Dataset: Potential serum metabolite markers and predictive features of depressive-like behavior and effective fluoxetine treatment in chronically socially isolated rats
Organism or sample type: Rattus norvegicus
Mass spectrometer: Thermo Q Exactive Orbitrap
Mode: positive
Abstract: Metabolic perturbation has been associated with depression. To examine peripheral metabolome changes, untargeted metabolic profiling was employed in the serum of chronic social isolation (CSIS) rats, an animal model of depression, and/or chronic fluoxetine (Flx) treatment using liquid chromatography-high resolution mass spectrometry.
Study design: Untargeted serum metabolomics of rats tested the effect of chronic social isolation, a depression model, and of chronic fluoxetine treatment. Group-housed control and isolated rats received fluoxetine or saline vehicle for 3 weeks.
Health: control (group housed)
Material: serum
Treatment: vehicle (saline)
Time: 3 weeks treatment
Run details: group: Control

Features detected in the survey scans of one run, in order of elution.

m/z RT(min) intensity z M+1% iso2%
167.081 2.88 5.1e4 - - -
132.044 2.88 4.8e4 - - -
447.382 2.88 2.7e4 - - -
466.315 2.93 7.1e5 - - -
60.045 2.93 5.8e5 - - -
483.342 2.93 5.2e5 - - -
171.076 2.93 3.6e5 - - -
84.044 2.93 2.3e5 - - -
199.107 2.93 2.3e5 - - -
112.050 2.93 9.8e4 - - -
454.209 2.99 1.0e6 - - -
116.053 2.99 4.4e5 - - -
145.032 2.99 2.9e5 - - -
114.037 2.99 2.4e5 - - -
153.069 2.99 2.3e5 - - -
165.062 2.99 2.2e5 - - -
83.070 2.99 9.0e4 - - -
83.054 2.99 7.1e4 - - -
126.018 3.04 1.6e6 - - -
162.055 3.04 1.2e6 - - -
317.061 3.04 1.2e6 - - -
749.204 3.04 6.8e5 - - -
357.157 3.04 4.9e5 - - -
83.052 3.04 1.0e5 - - -
238.137 3.10 6.0e5 - - -
114.010 3.10 2.3e5 - - -
151.031 3.15 1.6e6 1 11 30
115.053 3.15 1.3e6 - - -
129.070 3.15 1.2e6 1 11 -
140.026 3.15 8.1e5 - - -
154.077 3.15 7.5e5 - - -
251.121 3.15 7.4e5 - - -
168.081 3.15 5.8e5 - - -
239.113 3.15 5.2e5 - - -
82.048 3.15 4.7e5 - - -
143.085 3.15 4.6e5 - - -
138.994 3.15 4.3e5 - - -
248.083 3.15 3.9e5 - - -
144.093 3.15 3.5e5 - - -
237.091 3.15 3.1e5 - - -
91.053 3.15 2.5e5 - - -
149.015 3.15 2.2e5 - - -
155.081 3.15 1.7e5 - - -
125.008 3.15 1.6e5 - - -
182.036 3.15 1.6e5 - - -
157.088 3.15 1.5e5 - - -
138.009 3.15 1.4e5 - - -
179.043 3.15 1.3e5 - - -
179.025 3.15 1.2e5 - - -
83.080 3.15 8.7e4 - - -
239.089 3.20 1.2e6 - - -
60.023 3.20 1.2e6 - - -
475.190 3.20 1.0e6 1 32 93
141.010 3.20 9.0e5 - - -
153.070 3.20 9.0e5 - - -
116.061 3.20 8.0e5 - - -
177.046 3.20 3.9e5 - - -
130.077 3.20 3.8e5 - - -
84.081 3.20 3.2e5 - - -
118.065 3.20 3.0e5 - - -
137.014 3.20 2.7e5 - - -
142.023 3.20 2.7e5 - - -
152.062 3.20 2.4e5 - - -
167.039 3.20 1.9e5 - - -
101.037 3.20 1.9e5 - - -
144.057 3.20 1.9e5 - - -
60.274 3.20 1.9e5 - - -
141.069 3.20 1.8e5 - - -
142.078 3.20 1.5e5 - - -
115.050 3.20 1.3e5 - - -
103.053 3.20 1.3e5 - - -
140.991 3.20 1.3e5 - - -
67.053 3.20 1.2e5 - - -
66.034 3.20 1.1e5 - - -
308.221 3.26 1.0e6 - - -
115.054 3.26 7.6e5 - - -
719.194 3.26 4.1e5 - - -
238.065 3.26 3.7e5 - - -
238.201 3.26 3.1e5 - - -
130.065 3.26 2.8e5 - - -
172.088 3.26 2.7e5 - - -
143.007 3.26 2.5e5 - - -
185.120 3.26 1.3e5 - - -
137.046 3.31 9.5e5 - - -
84.057 3.31 7.6e5 - - -
264.053 3.31 6.2e5 - - -
223.051 3.37 8.1e5 - - -
368.424 3.37 5.4e5 - - -
83.064 3.37 1.7e5 - - -
184.060 3.42 4.5e5 - - -
170.117 3.42 3.7e5 - - -
122.027 3.42 4.3e4 - - -
640.440 3.47 1.1e6 1 36 -
61.038 3.47 8.3e5 - - -
280.048 3.47 4.4e5 - - -
227.102 3.47 4.4e5 - - -
102.062 3.47 4.3e5 - - -
61.027 3.47 4.2e5 - - -
335.021 3.47 2.7e5 - - -
102.091 3.47 2.1e5 - - -
228.195 3.47 1.8e5 - - -
414.130 3.47 1.7e5 1 29 -
773.526 3.47 1.7e5 - - -
403.241 3.47 1.7e5 - - -
267.133 3.47 1.6e5 - - -
250.459 3.47 1.6e5 - - -
61.053 3.47 1.5e5 - - -
61.047 3.47 1.5e5 - - -
102.061 3.47 1.5e5 - - -
61.046 3.47 1.3e5 - - -
255.064 3.47 1.0e5 - - -
286.273 3.47 9.8e4 - - -
777.520 3.47 8.1e4 - - -
102.055 3.47 7.3e4 - - -
350.268 3.47 7.0e4 - - -
186.076 3.47 5.4e4 - - -
170.081 3.47 5.1e4 - - -
132.055 3.47 4.3e4 - - -
103.063 3.53 8.4e5 - - -
284.330 3.53 8.1e5 1 25 -
61.034 3.53 7.9e5 - - -
488.062 3.53 1.0e5 - - -
389.225 3.53 6.9e4 - - -
189.046 3.58 1.5e6 - - -
165.010 3.58 1.2e6 - - -
165.046 3.58 8.6e5 - - -
151.031 3.58 5.9e5 - - -
141.010 3.58 4.9e5 - - -
138.994 3.58 3.8e5 - - -
153.069 3.58 3.7e5 - - -
167.007 3.58 3.7e5 - - -
140.026 3.58 3.5e5 - - -
219.174 3.58 3.3e5 1 18 -
129.069 3.58 3.3e5 - - -
248.083 3.58 2.0e5 - - -
194.117 3.58 1.4e5 - - -
79.050 3.58 1.1e5 - - -
79.990 3.58 6.6e4 - - -
121.028 3.63 1.1e6 - - -
104.107 3.63 9.6e5 - - -
363.209 3.63 7.3e5 - - -
253.048 3.63 6.3e5 - - -
74.096 3.63 5.8e5 - - -
196.060 3.63 4.9e5 - - -
151.061 3.63 3.7e5 - - -
86.096 3.63 3.5e5 - - -
366.335 3.63 2.7e5 - - -
370.366 3.63 2.3e5 - - -
402.130 3.63 1.8e5 - - -
390.335 3.63 1.7e5 - - -
134.060 3.63 1.3e5 - - -
123.085 3.63 1.1e5 - - -
88.112 3.63 1.0e5 - - -
153.066 3.63 9.0e4 - - -
612.408 3.63 8.9e4 - - -
342.335 3.69 5.3e5 - - -
294.063 3.69 4.9e5 - - -
244.190 3.69 2.6e5 - - -
429.371 3.69 1.2e5 - - -
145.985 3.69 6.3e4 - - -
151.061 3.74 7.2e5 - - -
150.055 3.74 5.5e5 - - -
168.065 3.74 5.2e5 - - -
83.063 3.74 5.1e5 - - -
144.065 3.74 5.1e5 - - -
281.149 3.74 2.0e5 - - -
297.100 3.74 1.1e5 - - -
151.039 3.80 1.0e5 - - -
80.049 3.80 8.0e4 - - -
254.093 3.85 1.4e6 - - -
221.149 3.85 4.8e5 - - -
77.037 3.85 3.5e5 - - -
164.052 3.91 1.6e6 - - -
152.050 3.91 1.4e6 - - -
147.091 3.91 9.3e5 - - -
71.990 3.91 5.8e5 - - -
256.091 3.91 5.5e5 - - -
223.095 3.91 5.4e5 - - -
103.053 3.91 3.4e5 - - -
118.065 3.91 2.7e5 - - -
126.055 3.91 2.7e5 - - -
191.063 3.91 2.3e5 - - -
101.071 3.91 2.2e5 - - -
443.209 3.91 2.2e5 - - -
91.950 3.91 1.5e5 - - -
102.037 3.91 1.3e5 - - -
221.128 3.96 1.5e6 - - -
286.103 3.96 1.0e6 - - -
112.050 3.96 1.0e6 - - -
257.112 3.96 1.0e6 - - -
90.055 3.96 9.1e5 - - -
154.061 3.96 8.1e5 - - -
84.057 3.96 8.0e5 - - -
149.071 3.96 5.2e5 - - -
64.016 3.96 4.4e5 - - -
122.096 3.96 2.9e5 - - -
67.042 3.96 2.9e5 - - -
374.191 4.02 1.7e5 - - -
83.069 4.02 1.1e5 - - -
165.010 4.07 1.5e6 - - -
180.065 4.07 1.3e6 - - -
241.093 4.07 1.3e6 - - -
165.046 4.07 1.1e6 - - -
151.031 4.07 7.0e5 - - -
169.042 4.07 6.8e5 - - -
165.028 4.07 6.7e5 - - -
60.023 4.07 6.6e5 - - -
240.079 4.07 6.4e5 - - -
129.070 4.07 6.1e5 - - -
153.070 4.07 5.7e5 - - -
115.053 4.07 5.5e5 - - -
115.054 4.07 5.4e5 - - -
141.010 4.07 5.1e5 - - -
191.043 4.07 5.0e5 - - -
237.105 4.07 4.7e5 - - -
140.026 4.07 4.3e5 - - -
167.007 4.07 4.1e5 - - -
143.085 4.07 3.9e5 - - -
168.081 4.07 3.6e5 - - -
138.994 4.07 3.4e5 - - -
154.078 4.07 3.3e5 - - -
142.023 4.07 2.2e5 - - -
144.093 4.07 2.2e5 - - -
177.046 4.07 1.9e5 - - -
137.014 4.07 1.8e5 - - -
143.007 4.07 1.6e5 - - -
172.088 4.07 1.6e5 - - -
60.274 4.07 1.1e5 - - -
219.095 4.12 1.2e6 - - -
116.061 4.12 3.0e5 - - -
125.010 4.12 1.9e5 - - -
430.388 4.12 1.9e5 - - -
162.055 4.12 1.0e5 - - -
495.652 4.12 1.0e5 - - -
181.053 4.18 3.1e5 - - -
517.330 4.23 1.2e6 1 28 -
500.303 4.23 8.0e5 1 28 -
402.357 4.23 6.0e5 - - -
464.282 4.23 5.6e5 1 25 -
449.246 4.23 3.0e5 1 27 -
482.292 4.23 2.7e5 - - -
267.116 4.23 2.1e5 - - -
236.128 4.23 1.1e5 - - -
295.059 4.23 6.5e4 - - -
122.060 4.23 5.3e4 - - -
316.320 4.29 1.6e6 - - -
86.060 4.29 3.3e5 - - -
230.175 4.29 2.3e5 - - -
402.131 4.29 1.9e5 - - -
346.331 4.29 1.3e5 - - -
647.338 4.29 1.1e5 - - -
174.076 4.29 8.9e4 - - -
286.310 4.29 5.7e4 - - -
628.404 4.29 5.2e4 - - -
102.037 4.29 4.7e4 - - -
239.148 4.29 4.5e4 - - -
139.123 4.29 3.1e4 - - -
150.055 4.34 9.8e5 1 8 -
168.065 4.34 8.7e5 1 10 -
60.045 4.34 5.8e5 - - -
74.096 4.34 5.7e5 - - -
302.305 4.34 4.9e5 - - -
531.309 4.34 2.9e5 1 32 -
332.315 4.34 2.5e5 1 24 -
205.133 4.34 2.5e5 - - -
401.261 4.34 2.0e5 2 44 -
253.089 4.34 1.6e5 - - -
197.074 4.34 1.5e5 - - -
522.285 4.34 1.5e5 1 31 -
244.227 4.34 1.2e5 - - -
219.174 4.34 1.1e5 - - -
74.060 4.34 7.7e4 - - -
232.154 4.34 6.5e4 - - -
400.247 4.34 5.4e4 - - -
188.092 4.34 4.5e4 - - -
206.102 4.34 4.5e4 - - -
141.102 4.34 4.2e4 - - -
120.065 4.34 4.2e4 - - -
194.154 4.34 3.5e4 - - -
204.086 4.34 3.0e4 - - -
136.021 4.34 2.9e4 - - -
298.346 4.34 2.5e4 - - -
242.011 4.34 2.4e4 - - -
490.192 4.34 2.0e4 - - -
375.336 4.40 2.0e5 - - -
137.046 4.40 1.8e5 - - -
191.063 4.40 1.4e5 - - -
362.325 4.40 1.1e5 - - -
214.216 4.40 1.1e5 - - -
233.113 4.40 1.1e5 - - -
194.117 4.40 9.5e4 - - -
235.089 4.40 8.9e4 - - -
214.253 4.40 8.5e4 - - -
120.081 4.40 8.2e4 - - -
63.274 4.40 7.4e4 - - -
229.118 4.40 7.3e4 - - -
515.314 4.40 6.7e4 - - -
132.081 4.40 6.7e4 - - -
131.016 4.40 6.3e4 - - -
240.196 4.40 5.5e4 - - -
146.060 4.40 5.1e4 - - -
496.271 4.40 4.9e4 - - -
876.555 4.40 3.9e4 - - -
211.108 4.40 3.7e4 - - -
410.265 4.40 3.5e4 - - -
208.097 4.40 3.5e4 - - -
268.119 4.40 3.5e4 - - -
293.131 4.40 3.0e4 - - -
200.092 4.40 2.7e4 - - -
110.060 4.40 2.7e4 - - -
63.044 4.40 2.3e4 - - -
188.201 4.45 1.4e6 - - -
304.284 4.45 2.9e5 1 17 -
223.144 4.45 1.4e5 - - -
202.143 4.45 1.3e5 - - -
304.128 4.45 9.7e4 - - -
217.056 4.45 8.5e4 - - -
265.129 4.45 8.3e4 - - -
174.051 4.45 8.2e4 - - -
247.038 4.45 7.0e4 - - -
180.047 4.45 4.7e4 - - -
256.262 4.45 3.2e4 - - -
161.107 4.45 2.7e4 - - -
187.107 4.45 2.3e4 - - -
226.144 4.45 1.9e4 - - -
178.134 4.51 4.4e5 - - -
400.115 4.51 4.2e5 1 21 35
132.044 4.51 2.5e5 - - -
423.230 4.51 1.4e5 - - -
278.211 4.51 3.4e4 - - -
290.268 4.56 1.4e6 1 15 -
449.246 4.56 3.2e5 - - -
329.109 4.56 2.3e5 1 16 -
423.194 4.56 1.3e5 - - -
186.221 4.56 8.6e4 - - -
267.133 4.56 6.9e4 - - -
74.060 4.56 6.4e4 - - -
600.373 4.56 6.3e4 - - -
285.144 4.56 5.0e4 - - -
272.123 4.56 4.0e4 - - -
480.277 4.56 3.7e4 - - -
278.032 4.56 2.3e4 - - -
83.076 4.56 2.2e4 - - -
95.056 4.56 2.0e4 - - -
138.128 4.62 8.5e5 1 9 -
248.069 4.62 8.1e5 1 10 4
175.086 4.62 7.9e5 1 11 -
268.103 4.62 6.7e5 1 11 -
106.065 4.62 2.2e5 1 11 -
312.129 4.62 2.1e5 1 13 -
196.169 4.62 1.9e5 - - -
134.065 4.62 1.8e5 - - -
180.088 4.62 1.3e5 - - -
239.120 4.62 1.2e5 - - -
317.185 4.62 1.1e5 - - -
134.054 4.62 8.6e4 - - -
133.052 4.62 8.3e4 - - -
279.115 4.62 7.6e4 - - -
691.113 4.62 7.3e4 - - -
498.287 4.62 6.6e4 - - -
281.095 4.62 4.9e4 - - -
265.096 4.62 4.6e4 - - -
462.266 4.62 4.1e4 - - -
364.095 4.62 4.0e4 - - -
221.128 4.62 3.7e4 - - -
134.071 4.62 3.1e4 - - -
80.037 4.62 2.6e4 - - -
121.101 4.62 2.3e4 - - -
151.086 4.67 6.4e5 1 9 -
708.141 4.67 5.6e5 1 28 16
478.105 4.67 4.2e5 1 21 11
118.065 4.67 3.3e5 1 9 -
231.043 4.67 2.6e5 1 9 -
150.128 4.67 2.2e5 - - -
461.078 4.67 1.5e5 1 20 -
151.123 4.67 1.5e5 - - -
135.057 4.67 9.0e4 - - -
249.102 4.67 8.2e4 - - -
157.076 4.67 7.4e4 - - -
369.383 4.67 6.5e4 - - -
247.086 4.67 5.8e4 - - -
163.123 4.67 4.7e4 - - -
117.057 4.67 4.0e4 - - -
194.092 4.67 2.5e4 - - -
153.102 4.67 2.2e4 - - -
136.039 4.73 1.6e5 - - -
103.955 4.73 6.0e4 - - -
331.212 4.73 5.1e4 - - -
115.123 4.73 4.9e4 - - -
61.042 4.73 4.1e4 - - -
330.165 4.73 2.7e4 - - -
215.996 4.73 2.6e4 - - -
105.953 4.73 2.5e4 - - -
202.216 4.78 6.8e5 - - -
297.101 4.78 2.6e5 - - -
182.154 4.78 1.7e5 1 12 -
160.133 4.78 9.1e4 - - -
154.050 4.78 8.8e4 - - -
369.085 4.78 7.5e4 - - -
234.006 4.78 6.2e4 - - -
